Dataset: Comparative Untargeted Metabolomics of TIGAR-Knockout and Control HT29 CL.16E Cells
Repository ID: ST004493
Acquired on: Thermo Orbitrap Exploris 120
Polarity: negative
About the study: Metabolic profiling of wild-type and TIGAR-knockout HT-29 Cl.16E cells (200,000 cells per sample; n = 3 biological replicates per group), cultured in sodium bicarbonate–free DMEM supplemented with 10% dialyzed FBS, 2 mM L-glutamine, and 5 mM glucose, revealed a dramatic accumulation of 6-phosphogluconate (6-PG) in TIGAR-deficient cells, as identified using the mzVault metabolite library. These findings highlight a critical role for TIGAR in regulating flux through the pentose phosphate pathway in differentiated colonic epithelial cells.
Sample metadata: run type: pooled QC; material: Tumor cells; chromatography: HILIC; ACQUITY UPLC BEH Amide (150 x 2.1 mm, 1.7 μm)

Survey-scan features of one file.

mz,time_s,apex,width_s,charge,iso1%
91.030,539,4.8e5,3,-,-
148.924,539,4.7e5,8,-,-
146.926,540,8.7e5,14,-,-
115.076,540,5.3e5,10,-,-
121.014,540,4.2e5,3,-,-
164.955,541,1.4e6,4,-,-
202.079,541,1.2e6,1,-,-
154.947,541,2.8e6,3,-,-
82.954,541,1.1e6,4,-,-
309.280,542,6.2e5,10,-,-
227.202,542,2.6e6,16,-,-
241.217,542,2.4e6,16,-,-
267.233,542,4.8e5,14,-,-
95.980,542,2.3e6,10,-,-
171.139,542,1.5e6,13,-,-
96.977,542,1.5e6,11,-,-
114.936,542,7.1e5,2,-,-
182.959,542,4.6e5,7,-,-
172.958,542,2.5e6,4,-,-
202.079,542,1.5e6,3,-,-
130.931,542,1.3e6,4,-,-
89.024,542,8.9e5,9,-,-
132.868,542,8.6e5,17,-,-
250.145,542,5.8e5,14,-,-
171.103,542,4.4e5,13,-,-
205.160,543,4.9e6,16,1,18
280.236,543,2.0e6,15,1,20
409.311,543,8.1e5,17,-,-
211.134,543,4.9e5,8,-,-
171.832,543,4.1e5,1,-,-
253.217,543,3.3e6,16,1,18
157.123,543,8.4e5,16,-,-
87.045,543,7.4e5,20,-,-
662.140,543,6.3e5,21,-,-
269.249,543,1.0e6,12,-,-
114.936,543,8.2e5,2,-,-
115.076,543,7.0e5,6,-,-
228.205,543,4.8e5,12,-,-
121.030,544,1.1e6,12,-,-
277.217,544,7.2e5,11,-,-
199.170,544,5.8e5,15,-,-
116.929,545,1.2e6,4,-,-
164.955,545,1.2e6,8,-,-
172.958,545,2.5e6,3,-,-
196.994,547,2.2e6,3,-,-
172.958,548,2.5e6,5,-,-
154.947,549,3.2e6,2,-,-
121.014,549,4.3e5,9,-,-
158.912,549,8.4e5,12,-,-
335.221,549,4.7e5,24,-,-
171.832,549,4.7e5,1,-,-
154.947,550,3.1e6,3,-,-
196.994,550,2.1e6,5,-,-
116.929,551,2.6e6,6,-,-
172.958,552,2.5e6,2,-,-
98.949,553,7.2e5,16,-,-
116.929,553,2.9e6,2,-,-
154.947,554,2.7e6,3,-,-
116.929,555,3.0e6,4,-,-
95.980,555,1.1e6,8,-,-
196.994,555,1.9e6,2,-,-
82.954,555,1.8e6,19,-,-
165.019,555,1.3e6,52,-,-
167.837,555,1.2e6,27,-,-
78.919,555,6.3e5,19,-,-
162.958,556,2.3e6,2,-,-
171.832,557,4.1e5,2,-,-
196.994,558,1.4e6,4,-,-
116.929,560,3.1e6,4,-,-
162.958,560,2.2e6,4,-,-
172.958,560,1.7e6,3,-,-
167.837,560,1.2e6,2,-,-
98.949,560,8.4e5,23,-,-
196.994,561,1.2e6,3,-,-
158.912,562,1.2e6,14,-,-
121.030,562,1.1e6,7,-,-
167.837,562,1.1e6,3,-,-
116.929,564,3.3e6,8,-,-
167.837,564,1.3e6,1,-,-
171.832,564,5.5e5,4,-,-
162.958,564,1.8e6,1,-,-
82.954,564,1.7e6,6,-,-
208.065,565,2.2e6,22,-,-
84.951,565,6.8e5,52,-,-
132.868,567,8.6e5,23,-,-
162.958,567,1.8e6,3,-,-
116.934,567,8.9e5,14,-,-
171.832,567,4.6e5,3,-,-
162.958,568,1.7e6,3,-,-
171.832,569,4.6e5,2,-,-
116.929,571,3.2e6,3,-,-
82.954,571,1.7e6,6,-,-
135.945,572,6.9e5,27,-,-
112.961,573,1.3e6,6,-,-
121.030,573,1.1e6,3,-,-
162.958,573,1.4e6,1,-,-
116.934,574,1.1e6,9,-,-
162.958,574,1.5e6,4,-,-
116.929,574,3.1e6,2,-,-
171.832,575,5.7e5,5,-,-
116.929,575,3.2e6,2,-,-
132.868,577,9.3e5,10,-,-
171.832,578,4.8e5,4,-,-
116.929,578,3.4e6,2,-,-
82.954,579,1.8e6,5,-,-
162.958,579,1.7e6,5,-,-
121.030,579,1.2e6,5,1,11
98.949,579,7.9e5,14,-,-
116.929,580,3.2e6,2,-,-
171.832,580,5.0e5,4,-,-
121.030,581,1.2e6,3,-,-
114.936,582,2.7e6,24,-,-
82.954,582,1.6e6,3,-,-
112.961,583,1.4e6,2,-,-
121.030,584,1.2e6,3,-,-
112.984,584,7.0e5,1,-,-
82.954,584,1.9e6,8,-,-
171.832,584,4.5e5,1,-,-
160.911,585,1.3e6,42,-,-
116.934,585,1.2e6,7,-,-
116.929,587,3.2e6,4,-,-
112.961,587,1.6e6,6,-,-
171.832,587,4.7e5,1,-,-
121.030,588,1.1e6,2,-,-
162.958,588,1.5e6,2,-,-
171.832,589,4.9e5,4,-,-
121.030,590,1.1e6,5,-,-
116.929,592,3.1e6,7,-,-
167.837,592,1.4e6,8,-,-
82.954,593,1.6e6,3,-,-
132.868,593,9.5e5,14,-,-
82.954,594,1.6e6,2,-,-
171.832,594,4.7e5,3,-,-
162.958,595,1.6e6,5,-,-
167.837,596,1.4e6,3,-,-
171.832,596,5.1e5,4,-,-
112.961,597,1.5e6,3,-,-
82.954,597,1.5e6,3,-,-
